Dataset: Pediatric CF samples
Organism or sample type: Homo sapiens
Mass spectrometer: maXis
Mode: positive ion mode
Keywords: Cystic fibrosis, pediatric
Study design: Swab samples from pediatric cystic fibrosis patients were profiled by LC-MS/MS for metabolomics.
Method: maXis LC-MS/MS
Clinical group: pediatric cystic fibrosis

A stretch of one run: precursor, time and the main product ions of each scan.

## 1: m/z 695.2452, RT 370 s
m/z | Rel. Int. %
335.220 | 5
337.105 | 30
338.110 | 4
365.135 | 2
381.130 | 100
382.135 | 21
383.130 | 4

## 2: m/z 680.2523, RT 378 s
m/z | Rel. Int. %
337.104 | 46
338.108 | 9
365.134 | 100
366.138 | 26
367.135 | 2

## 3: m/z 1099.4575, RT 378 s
m/z | Rel. Int. %
337.110 | 7
338.121 | 6
351.202 | 5
364.235 | 5
365.131 | 5
381.132 | 5
503.001 | 4
584.987 | 4
741.290 | 5
783.912 | 4
1039.452 | 6
1040.440 | 4
1095.504 | 5
1099.462 | 100

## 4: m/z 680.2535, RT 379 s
m/z | Rel. Int. %
337.103 | 50
338.106 | 12
365.135 | 100
366.137 | 25
367.140 | 5

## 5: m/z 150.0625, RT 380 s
m/z | Rel. Int. %
77.038 | 47
78.042 | 4
95.048 | 8
105.033 | 100
105.068 | 6
106.038 | 7
107.036 | 5
135.090 | 5

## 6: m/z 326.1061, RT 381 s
m/z | Rel. Int. %
77.039 | 3
105.033 | 64
106.038 | 4
149.059 | 100
150.063 | 10
199.044 | 16
200.044 | 2
201.042 | 3
207.049 | 5
225.059 | 14
226.063 | 3
251.080 | 3
285.060 | 2
303.071 | 8

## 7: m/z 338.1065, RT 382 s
m/z | Rel. Int. %
105.033 | 39
106.039 | 15
109.102 | 13
149.059 | 45
150.061 | 21
152.073 | 17
163.074 | 13
164.982 | 23
177.092 | 12
179.014 | 19
194.919 | 15
209.062 | 16
218.020 | 13
338.105 | 100

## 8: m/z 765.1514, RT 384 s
m/z | Rel. Int. %
337.105 | 5
371.082 | 2
451.036 | 33
452.035 | 8
453.035 | 2
469.045 | 100
470.046 | 19
471.048 | 8
669.338 | 3

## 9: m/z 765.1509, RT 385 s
m/z | Rel. Int. %
337.103 | 10
345.063 | 3
447.009 | 3
451.035 | 37
452.045 | 7
469.047 | 100
470.049 | 13
471.048 | 7

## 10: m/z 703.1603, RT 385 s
m/z | Rel. Int. %
149.058 | 4
215.023 | 3
338.114 | 2
371.078 | 3
389.045 | 34
390.052 | 4
391.046 | 9
407.005 | 3
407.056 | 100
408.059 | 16
409.052 | 30
410.058 | 3
411.057 | 4
425.093 | 2

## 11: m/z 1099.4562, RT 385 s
m/z | Rel. Int. %
213.147 | 6
337.109 | 10
338.106 | 5
351.086 | 6
473.019 | 20
475.152 | 5
491.027 | 53
492.045 | 5
597.297 | 5
658.333 | 5
788.078 | 5
825.166 | 5
1040.439 | 7
1099.452 | 100

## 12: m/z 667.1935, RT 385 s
m/z | Rel. Int. %
337.106 | 100
338.110 | 13
351.086 | 7
351.117 | 21
353.078 | 97
353.124 | 6
354.086 | 15
355.215 | 5
355.279 | 8
369.189 | 8
373.224 | 37
374.228 | 5
391.236 | 10
665.439 | 21

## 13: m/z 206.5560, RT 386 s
m/z | Rel. Int. %
77.039 | 16
93.001 | 8
105.032 | 100
106.035 | 17
116.998 | 7
147.981 | 14
160.990 | 43
179.001 | 50
180.003 | 8
197.011 | 46
197.051 | 9
199.043 | 8
201.042 | 8
202.013 | 39

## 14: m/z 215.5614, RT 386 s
m/z | Rel. Int. %
77.043 | 7
95.048 | 7
105.034 | 100
106.038 | 7
160.990 | 49
161.990 | 7
165.991 | 9
173.005 | 4
179.000 | 61
184.002 | 14
197.011 | 70
198.016 | 4
202.014 | 28
208.909 | 4

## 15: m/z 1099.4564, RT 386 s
m/z | Rel. Int. %
268.181 | 5
312.172 | 5
337.102 | 37
417.239 | 4
473.016 | 21
473.135 | 5
474.017 | 5
491.027 | 57
492.026 | 13
660.809 | 4
692.074 | 6
788.133 | 6
1002.459 | 4
1099.458 | 100

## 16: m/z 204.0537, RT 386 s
m/z | Rel. Int. %
77.052 | 8
105.032 | 100
105.068 | 12
126.088 | 14
135.089 | 12
145.018 | 16
155.068 | 15
160.991 | 62
175.963 | 12
179.002 | 40
180.012 | 8
184.002 | 24
197.012 | 67
202.009 | 45

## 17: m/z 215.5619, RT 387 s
m/z | Rel. Int. %
77.042 | 9
105.034 | 100
123.082 | 7
147.979 | 9
160.991 | 68
161.034 | 6
165.998 | 29
179.000 | 41
180.004 | 9
184.004 | 14
196.970 | 7
197.010 | 85
198.009 | 7
202.015 | 26

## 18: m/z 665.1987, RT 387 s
m/z | Rel. Int. %
149.058 | 5
334.099 | 3
337.103 | 100
338.106 | 19
339.115 | 2
349.195 | 3
351.083 | 3
351.118 | 3
353.078 | 37
353.202 | 2
354.079 | 4
369.190 | 3
373.230 | 4

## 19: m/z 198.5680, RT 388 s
m/z | Rel. Int. %
77.032 | 8
95.012 | 9
105.033 | 100
106.040 | 15
118.003 | 8
145.009 | 10
163.026 | 23
165.018 | 8
171.020 | 6
173.021 | 7
180.044 | 8
181.034 | 56
182.035 | 15
183.031 | 14

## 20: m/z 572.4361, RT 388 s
m/z | Rel. Int. %
133.086 | 3
133.101 | 4
147.116 | 3
149.058 | 13
177.105 | 3
197.146 | 3
199.113 | 4
260.099 | 3
261.109 | 44
262.112 | 6
313.272 | 9
337.104 | 100
338.107 | 8
417.083 | 3

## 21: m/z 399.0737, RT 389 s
m/z | Rel. Int. %
89.073 | 17
105.034 | 49
105.072 | 17
133.091 | 30
149.059 | 86
149.098 | 22
150.067 | 26
179.002 | 39
197.010 | 34
203.015 | 18
215.021 | 100
259.047 | 24
268.069 | 18
285.073 | 17

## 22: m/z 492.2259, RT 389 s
m/z | Rel. Int. %
105.033 | 13
149.060 | 21
150.063 | 3
334.095 | 100
335.098 | 14
371.079 | 4
389.088 | 5
475.106 | 16
476.105 | 4
489.338 | 6
490.341 | 3

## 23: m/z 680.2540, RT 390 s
m/z | Rel. Int. %
337.104 | 46
338.108 | 10
365.134 | 100
366.139 | 20
367.140 | 2

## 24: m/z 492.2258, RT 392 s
m/z | Rel. Int. %
149.060 | 41
215.026 | 5
232.175 | 4
270.097 | 6
274.094 | 5
334.095 | 100
335.096 | 12
337.101 | 5
443.131 | 5
475.104 | 8
476.110 | 7
489.338 | 60
490.341 | 38
490.486 | 5

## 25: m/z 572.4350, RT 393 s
m/z | Rel. Int. %
105.033 | 4
131.084 | 3
149.060 | 4
150.064 | 3
160.990 | 3
165.090 | 3
227.122 | 3
261.108 | 34
305.148 | 3
337.102 | 100
338.109 | 9
365.140 | 14
366.136 | 3
407.197 | 5

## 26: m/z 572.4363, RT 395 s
m/z | Rel. Int. %
89.058 | 5
149.062 | 4
154.080 | 4
233.217 | 4
259.083 | 3
261.108 | 31
262.109 | 4
337.105 | 100
339.107 | 7
339.246 | 6
362.334 | 5
363.346 | 3
365.137 | 15
383.236 | 4

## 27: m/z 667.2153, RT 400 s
m/z | Rel. Int. %
233.078 | 2
337.102 | 67
338.108 | 12
351.119 | 100
352.123 | 19
353.079 | 2
353.126 | 4

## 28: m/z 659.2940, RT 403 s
m/z | Rel. Int. %
149.060 | 18
163.076 | 7
289.116 | 7
290.122 | 2
323.198 | 3
335.120 | 3
337.101 | 15
345.178 | 100
346.182 | 17
351.118 | 6

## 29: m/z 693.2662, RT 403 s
m/z | Rel. Int. %
133.086 | 3
163.075 | 3
177.111 | 3
337.103 | 3
351.120 | 60
352.124 | 8
353.125 | 3
365.134 | 100
366.139 | 16
367.142 | 3

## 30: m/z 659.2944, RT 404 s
m/z | Rel. Int. %
133.091 | 3
149.059 | 14
163.073 | 6
165.089 | 3
289.116 | 9
331.180 | 4
335.118 | 3
337.101 | 12
338.102 | 4
345.178 | 100
346.184 | 10
351.127 | 5
365.133 | 5
539.182 | 3

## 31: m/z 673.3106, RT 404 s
m/z | Rel. Int. %
121.064 | 9
133.085 | 15
149.063 | 17
163.074 | 38
221.141 | 10
233.195 | 8
247.204 | 12
337.104 | 11
345.180 | 100
346.178 | 20
351.122 | 25
361.230 | 8
365.139 | 9
407.208 | 11

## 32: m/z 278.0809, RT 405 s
m/z | Rel. Int. %
105.033 | 14
110.083 | 9
113.063 | 7
114.062 | 7
137.095 | 16
145.016 | 16
152.105 | 9
179.003 | 23
195.092 | 12
197.011 | 19
215.020 | 21
224.128 | 100
259.045 | 7
276.202 | 7

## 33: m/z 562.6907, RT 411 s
m/z | Rel. Int. %
89.061 | 33
121.064 | 26
133.086 | 94
165.090 | 26
166.090 | 21
177.112 | 100
209.114 | 17
221.138 | 34
247.204 | 57
283.175 | 19
291.230 | 68
407.202 | 35
451.230 | 36
495.255 | 34

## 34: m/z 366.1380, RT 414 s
m/z | Rel. Int. %
105.033 | 38
106.039 | 11
120.088 | 8
121.093 | 9
160.987 | 10
163.076 | 16
175.148 | 8
185.129 | 8
191.187 | 9
199.044 | 8
215.019 | 18
294.151 | 12
308.166 | 10
366.139 | 100

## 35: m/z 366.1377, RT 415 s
m/z | Rel. Int. %
91.054 | 18
97.063 | 18
99.082 | 19
105.034 | 100
116.983 | 18
123.084 | 24
153.002 | 17
165.079 | 17
208.977 | 33
215.025 | 19
233.074 | 23
308.099 | 17
364.222 | 17
366.136 | 53

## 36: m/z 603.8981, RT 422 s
m/z | Rel. Int. %
89.058 | 9
121.064 | 10
133.085 | 18
147.082 | 5
165.092 | 9
177.111 | 18
221.136 | 7
247.204 | 16
261.108 | 26
291.232 | 17
365.133 | 100
366.139 | 23
570.335 | 10
570.829 | 7

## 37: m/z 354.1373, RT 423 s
m/z | Rel. Int. %
105.034 | 100
106.037 | 3
163.075 | 48
164.076 | 3
181.035 | 3
199.043 | 7
239.075 | 5
240.074 | 3
303.070 | 15
304.077 | 3
325.090 | 5
326.091 | 3
343.102 | 13
344.102 | 3

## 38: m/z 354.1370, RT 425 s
m/z | Rel. Int. %
105.033 | 100
106.037 | 10
163.075 | 53
164.079 | 9
199.043 | 22
200.044 | 3
201.043 | 4
239.077 | 7
263.095 | 4
281.103 | 3
303.068 | 9
304.070 | 4
325.090 | 5
343.100 | 6

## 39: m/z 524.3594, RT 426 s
m/z | Rel. Int. %
105.033 | 36
133.085 | 4
163.075 | 80
164.078 | 7
247.204 | 6
293.121 | 12
354.138 | 67
355.138 | 22
365.121 | 5
383.129 | 9
487.158 | 100
488.161 | 49
489.159 | 20
490.158 | 5

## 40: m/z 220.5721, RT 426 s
m/z | Rel. Int. %
77.045 | 6
105.034 | 76
147.987 | 8
160.990 | 14
165.994 | 11
179.002 | 31
184.002 | 5
193.016 | 9
197.012 | 48
198.017 | 6
199.045 | 5
202.015 | 23
215.022 | 100
217.016 | 7

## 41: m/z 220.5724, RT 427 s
m/z | Rel. Int. %
77.041 | 10
105.035 | 81
106.037 | 17
131.976 | 6
160.993 | 14
179.002 | 27
180.007 | 5
184.006 | 9
197.012 | 37
199.043 | 5
202.013 | 7
215.022 | 100
216.023 | 11
217.024 | 7

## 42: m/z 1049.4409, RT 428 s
m/z | Rel. Int. %
365.133 | 4
705.328 | 4
707.292 | 100
708.296 | 40
709.297 | 13
710.298 | 3
725.302 | 13
726.301 | 7

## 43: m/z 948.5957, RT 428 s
m/z | Rel. Int. %
183.116 | 3
293.234 | 3
354.185 | 4
365.133 | 15
366.137 | 5
524.525 | 3
589.417 | 3
645.258 | 5
652.263 | 4
697.320 | 3
944.624 | 6
945.582 | 6
945.632 | 4
948.598 | 100

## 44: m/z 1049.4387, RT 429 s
m/z | Rel. Int. %
365.134 | 3
705.331 | 6
706.328 | 2
707.289 | 100
708.293 | 44
708.404 | 2
709.296 | 9
723.339 | 3
725.294 | 11
726.306 | 6
727.300 | 4

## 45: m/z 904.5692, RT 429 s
m/z | Rel. Int. %
115.073 | 6
133.085 | 7
163.073 | 5
274.142 | 4
365.132 | 6
366.136 | 5
537.256 | 4
572.746 | 5
594.271 | 4
663.277 | 6
693.304 | 4
900.632 | 4
901.622 | 6
904.566 | 100

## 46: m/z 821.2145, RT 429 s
m/z | Rel. Int. %
133.087 | 6
163.077 | 5
365.134 | 25
366.132 | 6
375.042 | 7
475.040 | 4
479.068 | 27
480.072 | 7
481.053 | 5
497.077 | 100
498.082 | 28
499.086 | 6
817.524 | 8
818.525 | 5

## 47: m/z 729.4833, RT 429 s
m/z | Rel. Int. %
131.070 | 18
133.088 | 47
177.110 | 17
211.128 | 22
221.141 | 21
283.172 | 21
305.247 | 44
365.142 | 35
382.111 | 25
383.109 | 51
384.105 | 30
387.287 | 19
389.265 | 31
727.459 | 100

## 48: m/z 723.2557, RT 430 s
m/z | Rel. Int. %
105.031 | 2
163.074 | 3
175.096 | 2
177.109 | 2
247.203 | 4
291.232 | 4
365.136 | 11
366.143 | 3
379.152 | 3
381.109 | 100
382.112 | 24
383.111 | 13
721.479 | 2

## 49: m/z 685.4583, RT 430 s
m/z | Rel. Int. %
133.086 | 56
177.112 | 35
221.137 | 18
261.220 | 24
305.245 | 56
341.269 | 32
343.220 | 54
362.126 | 28
365.133 | 45
366.137 | 26
427.107 | 14
683.337 | 21
683.428 | 100
685.452 | 21

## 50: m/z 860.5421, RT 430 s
m/z | Rel. Int. %
132.070 | 3
133.088 | 4
163.084 | 3
177.110 | 7
247.150 | 4
273.282 | 3
292.239 | 3
365.135 | 5
517.241 | 6
517.385 | 3
518.381 | 4
519.291 | 3
858.523 | 3
860.544 | 100

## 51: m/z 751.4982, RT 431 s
m/z | Rel. Int. %
133.085 | 19
163.076 | 9
175.095 | 12
177.111 | 22
261.221 | 17
305.244 | 21
365.133 | 22
371.229 | 9
411.127 | 87
412.133 | 14
413.132 | 14
742.992 | 12
749.499 | 29
751.508 | 100

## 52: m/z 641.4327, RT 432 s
m/z | Rel. Int. %
89.058 | 29
133.084 | 99
165.092 | 28
177.114 | 31
221.137 | 33
261.219 | 37
283.174 | 18
303.236 | 23
305.248 | 42
343.223 | 39
365.132 | 88
366.139 | 20
627.465 | 35
639.406 | 100

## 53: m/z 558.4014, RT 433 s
m/z | Rel. Int. %
133.087 | 100
163.076 | 33
177.112 | 70
221.133 | 37
283.173 | 30
291.232 | 21
307.259 | 41
321.273 | 25
419.388 | 35
435.337 | 27
449.372 | 46
463.371 | 33
539.414 | 23
543.473 | 62

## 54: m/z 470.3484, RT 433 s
m/z | Rel. Int. %
89.060 | 22
111.075 | 10
121.068 | 14
133.085 | 100
134.085 | 15
177.111 | 23
181.123 | 10
221.137 | 15
283.175 | 17
291.224 | 13
331.168 | 15
373.681 | 10
394.144 | 10
411.126 | 20

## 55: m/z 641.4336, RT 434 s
m/z | Rel. Int. %
133.087 | 51
165.092 | 11
177.107 | 11
209.116 | 14
221.138 | 22
254.154 | 10
301.211 | 11
303.227 | 12
305.247 | 23
343.218 | 34
365.132 | 70
393.350 | 10
441.268 | 10
639.408 | 100

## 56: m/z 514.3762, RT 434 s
m/z | Rel. Int. %
89.059 | 46
133.086 | 85
163.075 | 27
164.082 | 22
175.095 | 15
177.112 | 100
178.117 | 16
221.135 | 20
283.173 | 21
327.200 | 23
333.184 | 17
362.122 | 32
399.105 | 19
503.129 | 17

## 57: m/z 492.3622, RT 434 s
m/z | Rel. Int. %
89.059 | 21
133.086 | 100
147.117 | 12
155.098 | 17
177.111 | 72
177.161 | 11
221.142 | 24
271.261 | 20
281.173 | 10
283.178 | 29
355.214 | 11
365.133 | 16
457.381 | 11
481.264 | 11

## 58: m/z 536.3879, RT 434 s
m/z | Rel. Int. %
89.061 | 15
105.033 | 23
127.146 | 12
133.085 | 100
147.079 | 12
163.078 | 16
177.110 | 59
221.136 | 24
283.172 | 19
301.120 | 19
362.121 | 38
377.221 | 13
503.149 | 13
504.135 | 10

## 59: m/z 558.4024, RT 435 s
m/z | Rel. Int. %
89.061 | 59
133.086 | 100
134.089 | 21
149.060 | 37
163.074 | 45
177.111 | 99
221.137 | 32
283.176 | 22
449.367 | 27
463.375 | 23
525.463 | 22
539.417 | 25
543.474 | 55
556.440 | 35

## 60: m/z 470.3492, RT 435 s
m/z | Rel. Int. %
89.059 | 28
117.092 | 11
119.086 | 12
133.084 | 100
175.097 | 9
177.113 | 58
221.137 | 35
223.144 | 12
256.072 | 9
277.096 | 11
283.172 | 13
285.107 | 12
375.195 | 11
411.125 | 10
